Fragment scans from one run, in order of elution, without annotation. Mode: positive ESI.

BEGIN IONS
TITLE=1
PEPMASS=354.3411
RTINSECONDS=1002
352.3374 12
336.1931 9
331.3203 10
330.3254 18
329.3213 73
312.3115 21
311.3094 100
310.2994 7
309.2938 21
301.2914 9
293.0459 7
283.2780 8
281.2647 11
259.2398 14
256.2585 7
255.2451 14
251.2674 9
241.2307 24
239.2142 6
231.2098 13
227.2138 23
227.1958 7
225.1994 6
217.1933 7
213.1983 15
211.1391 16
203.1791 7
199.1820 23
195.2044 7
185.1663 15
181.1898 12
171.1511 17
157.1355 15
143.1189 11
141.1028 11
127.0866 9
END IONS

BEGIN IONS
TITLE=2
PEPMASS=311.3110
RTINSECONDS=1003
267.0819 36
256.2592 91
255.8714 37
254.2464 54
252.0434 35
237.1112 51
233.8413 42
233.1508 35
227.8787 98
224.9370 43
208.9516 36
201.1643 39
195.8443 43
184.9714 36
182.9428 42
180.8374 40
179.9152 37
179.8832 35
179.1021 40
171.8498 39
169.9258 43
169.8999 49
166.8658 44
164.8672 100
162.9457 35
162.9120 44
161.8917 37
161.8654 48
158.8343 46
149.9556 36
146.0899 56
145.0971 46
140.9464 37
136.9034 36
130.9188 35
120.9298 38
END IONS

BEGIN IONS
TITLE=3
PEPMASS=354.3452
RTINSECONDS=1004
352.3349 9
336.1895 6
331.3262 9
330.3226 20
329.3208 74
312.3144 24
311.3102 100
311.0699 7
309.2946 23
291.0440 9
287.2739 10
283.2794 9
281.2609 22
259.2428 24
256.2516 8
255.2446 7
245.2246 10
241.2296 25
231.2091 10
227.2144 23
217.1926 6
213.1994 21
211.1811 7
211.1393 8
199.1818 26
176.1001 7
171.1508 21
155.1195 7
154.0667 6
143.1191 13
141.1025 11
139.1413 7
129.1032 8
127.0870 25
125.1255 7
115.0874 10
END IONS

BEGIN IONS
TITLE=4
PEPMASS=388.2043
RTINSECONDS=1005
371.3073 12
371.2260 10
370.2245 11
369.2091 10
368.2363 12
351.8322 10
351.1962 10
346.0304 15
344.9336 10
344.7892 11
329.1741 15
328.1652 13
325.2878 13
311.1641 39
310.9079 11
310.1544 37
309.1712 10
303.0357 12
299.8516 11
295.0482 14
293.9701 10
286.0817 11
281.1414 11
268.0311 13
260.0637 14
259.1862 11
245.1185 17
241.1758 17
227.1227 15
227.0552 14
225.9934 10
210.9648 17
167.0273 62
155.0992 12
149.0174 100
147.0603 15
END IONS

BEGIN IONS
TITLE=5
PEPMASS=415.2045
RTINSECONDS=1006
415.2014 24
413.2668 33
402.0742 20
397.2937 26
391.1983 30
377.8680 19
372.1718 38
371.1991 24
366.1905 22
357.8678 19
357.2009 18
356.2032 18
354.0243 19
352.8576 23
338.1888 38
335.1846 21
332.8438 18
329.1674 21
325.8250 26
312.9309 17
311.1607 43
310.1534 37
303.9278 18
299.9407 19
272.1562 19
271.1499 100
255.0959 22
247.8718 19
241.0808 18
235.0060 26
212.0450 25
211.1383 54
204.9615 20
165.0836 25
151.0912 17
149.0157 26
END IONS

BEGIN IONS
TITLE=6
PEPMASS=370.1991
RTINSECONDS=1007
368.3837 25
355.2301 10
328.0699 14
326.1552 8
314.9851 9
308.1388 9
307.8329 8
292.8647 12
291.8018 12
285.0070 12
269.0853 8
268.1094 14
265.9034 9
260.8117 12
257.9348 10
257.8866 9
254.0884 16
253.9932 21
246.8636 9
241.1737 9
240.0749 9
228.1245 17
227.1235 100
226.0606 20
216.9787 9
215.9719 13
214.9524 10
212.0456 23
209.9366 12
203.9514 9
198.0288 16
184.0138 11
181.1884 10
170.9551 9
165.0860 29
156.0944 9
END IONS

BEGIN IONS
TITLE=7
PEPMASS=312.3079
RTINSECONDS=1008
308.9005 12
295.2220 9
294.2388 10
293.2119 22
291.8890 8
281.1521 12
280.2306 18
279.2274 33
277.2119 8
273.8778 8
272.8745 10
272.0321 9
271.1237 8
270.9847 8
270.8726 9
270.2758 9
270.1998 8
267.8750 10
264.0237 10
257.2647 10
256.2593 100
255.8644 9
254.8649 21
254.2449 15
250.8944 8
245.8392 13
238.1358 8
236.9881 8
234.9883 8
230.8879 9
225.0424 17
206.9155 8
201.1066 9
185.8847 8
172.1272 14
169.9966 8
END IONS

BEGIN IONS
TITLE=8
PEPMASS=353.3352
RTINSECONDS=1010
336.1931 49
280.1288 75
275.8145 37
267.0735 49
264.0508 65
255.8249 34
255.1048 38
247.2021 34
243.8056 31
239.7874 32
237.9809 32
234.8900 31
227.1954 100
225.1983 46
219.9697 45
217.9538 32
211.1407 61
184.1442 40
183.9761 31
180.0600 48
177.1331 34
173.9841 42
172.8728 34
172.8550 35
161.1297 37
156.9735 34
154.9979 42
154.0700 32
149.1458 32
141.1033 56
136.9234 38
135.9311 31
129.1011 38
121.0589 35
116.9602 32
111.1091 56
END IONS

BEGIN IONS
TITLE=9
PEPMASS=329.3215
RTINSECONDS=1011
270.2736 44
268.8441 37
246.9142 38
244.9377 46
244.0593 34
233.8428 43
231.8910 38
229.8331 60
228.9713 34
227.1913 38
225.8350 34
223.8162 43
222.1393 38
218.9573 34
216.0204 39
213.8184 34
212.8188 42
200.8623 44
200.0079 43
199.8719 49
196.9476 34
183.1102 37
182.0921 100
175.8558 35
173.1210 34
168.9460 34
162.8268 68
158.9117 34
154.9980 68
154.0051 41
149.0523 49
148.9290 36
141.9546 38
139.9448 46
123.0057 34
116.9316 71
END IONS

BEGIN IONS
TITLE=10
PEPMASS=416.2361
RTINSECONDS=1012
414.1315 22
413.2655 35
398.7610 21
397.2906 43
396.2631 19
396.2143 19
378.8472 24
377.8812 23
374.9306 28
373.1336 21
372.7848 26
372.1386 19
357.2096 55
348.1564 18
346.9014 21
341.2330 39
339.1946 51
338.1899 25
336.1709 28
330.9459 18
311.8140 17
310.1543 40
300.8603 17
290.0522 23
284.8219 18
271.1501 100
262.8509 17
241.0969 19
238.9595 21
212.0470 24
211.1386 28
206.9827 17
195.9525 23
183.0958 25
171.1296 28
167.0310 18
END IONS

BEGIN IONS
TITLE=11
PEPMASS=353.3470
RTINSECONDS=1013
303.2279 23
280.2551 26
280.1295 62
280.0483 23
278.1747 26
267.0782 38
258.0929 27
257.2276 23
256.2598 37
253.2301 26
252.8685 26
249.9007 25
249.0004 23
247.8322 23
243.8474 24
237.9861 24
231.9084 25
228.8474 23
227.1963 66
225.1978 27
211.1395 100
207.8299 33
201.0402 29
190.8339 31
175.9649 25
171.9633 28
167.9793 36
165.0152 23
155.1015 29
155.0627 22
155.0393 23
154.0692 36
150.9818 27
141.1043 22
133.0954 24
122.0154 23
END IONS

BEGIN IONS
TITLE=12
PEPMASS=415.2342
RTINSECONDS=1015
413.3744 25
386.2435 24
377.7663 26
370.7747 27
340.8341 26
339.8071 31
338.1805 33
335.1869 29
332.0477 32
328.1693 40
327.9936 29
310.1584 35
304.0680 24
295.1922 64
293.8623 24
291.2277 33
283.8503 25
278.8395 25
272.1560 47
271.1501 100
260.8632 33
254.0904 25
246.8584 71
243.9100 26
227.0550 26
225.0234 25
216.8419 24
211.1408 86
189.9045 25
185.8787 24
180.9128 27
179.9384 25
177.1066 27
165.9425 23
150.0219 26
149.0171 46
END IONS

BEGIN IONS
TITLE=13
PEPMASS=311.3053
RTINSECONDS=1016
295.2136 45
282.8684 24
279.2273 24
277.2108 100
273.0927 22
272.8764 93
267.1299 33
266.8408 23
259.9344 24
258.8580 30
256.8620 39
256.2601 99
255.8697 34
254.8651 85
253.9721 24
253.0453 37
251.0464 26
248.0839 21
242.1468 21
240.9659 24
235.9655 21
232.7676 22
229.8867 30
221.9341 22
219.2056 24
214.1023 23
210.8719 22
207.1687 33
200.1607 37
196.9634 29
185.8886 25
170.0217 21
156.9751 21
141.9543 25
140.8887 21
134.0913 23
END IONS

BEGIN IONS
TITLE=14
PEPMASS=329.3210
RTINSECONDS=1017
295.9291 38
280.8314 39
271.2753 34
270.2762 99
255.8698 34
254.8707 100
250.1396 34
249.8259 37
240.8201 37
239.9033 35
237.8360 35
231.0560 36
227.0291 34
225.9346 37
225.8370 63
217.9560 42
213.0148 39
212.0317 42
211.1385 34
209.9960 36
209.8688 40
200.8696 50
197.9908 41
195.8252 42
187.1061 34
182.0918 85
180.9035 47
172.1309 33
165.8662 38
165.0829 33
165.0631 53
156.9222 41
146.1178 34
144.0738 34
133.0956 34
120.9363 37
END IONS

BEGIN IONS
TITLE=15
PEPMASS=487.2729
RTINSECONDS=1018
449.1451 49
448.8598 35
447.1769 39
447.0989 34
445.2573 40
444.2550 45
443.2335 48
437.1741 44
436.6862 38
417.7202 36
417.0956 33
410.8163 33
407.0548 34
406.1443 57
387.9171 38
378.7592 38
377.0733 45
376.7962 41
340.2049 34
335.8983 33
327.9635 38
325.9855 57
311.1652 50
310.1578 85
309.1473 38
298.9633 32
282.2737 62
282.1267 34
270.8894 48
211.1395 100
202.0417 33
200.9027 32
191.9725 51
187.9760 33
173.8634 33
163.9735 34
END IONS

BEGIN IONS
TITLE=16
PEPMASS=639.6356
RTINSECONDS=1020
639.6296 100
622.0748 1
606.4249 3
605.5494 1
605.4294 7
541.2885 1
541.0833 1
510.3204 1
509.3185 2
508.3192 5
507.3190 3
459.0209 1
449.7115 1
447.9549 1
396.9342 1
387.3087 3
386.3305 1
372.8148 1
372.3129 2
371.3138 3
356.1021 1
348.3332 1
339.1949 1
338.1853 2
330.3250 3
329.3212 7
313.2883 2
312.3161 1
311.3106 9
280.8812 1
245.1233 1
235.9076 1
211.1396 3
169.9521 1
149.0389 2
133.0437 3
END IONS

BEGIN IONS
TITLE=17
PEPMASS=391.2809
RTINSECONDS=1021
371.2239 5
370.0799 5
354.7744 7
351.1984 6
347.8798 5
331.1774 7
329.1714 17
327.1749 5
326.9447 6
313.1652 12
312.8091 5
312.1667 10
311.1623 21
311.0659 5
310.1695 6
309.8331 4
308.1592 5
297.7978 4
296.9226 4
295.1888 7
286.8216 5
281.1098 5
281.0475 5
279.1618 6
273.9933 5
268.1107 6
255.0487 5
233.1200 10
211.1385 10
195.1174 10
167.0276 29
156.0400 5
150.0229 9
149.0177 100
131.0622 4
129.0484 9
END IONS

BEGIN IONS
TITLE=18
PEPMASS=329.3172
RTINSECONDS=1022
326.2932 46
326.2673 32
325.2874 36
290.8903 61
290.8588 36
286.2786 49
285.2785 100
281.0465 46
275.8447 34
272.8785 34
271.8177 40
270.2752 38
269.1878 30
264.7999 38
261.8141 52
255.2270 30
254.8672 42
247.7973 32
244.7935 89
242.1090 29
240.0901 31
229.8685 40
228.0206 28
227.8763 42
227.1957 36
210.9530 33
207.8247 56
201.9499 30
195.9532 31
187.1685 31
187.1092 29
186.1451 30
175.1071 31
174.9851 43
150.0297 30
122.0096 33
END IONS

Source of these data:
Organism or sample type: Aspergillus fumigatus
Mass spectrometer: impact II
Study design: Aspergillus fumigatus CBS144.89 was grown in three different media (AF6, YPD and EG:JM). The design compares metabolite profiles across media.
Strain: CBS144.89
Medium: YPD
Title: Aspergillus fumigatus CBS144.89 in different media
Tags: Aspergillus fumigatus, Aspergillus, Aspergillus nidulans FGSC A4
Accession: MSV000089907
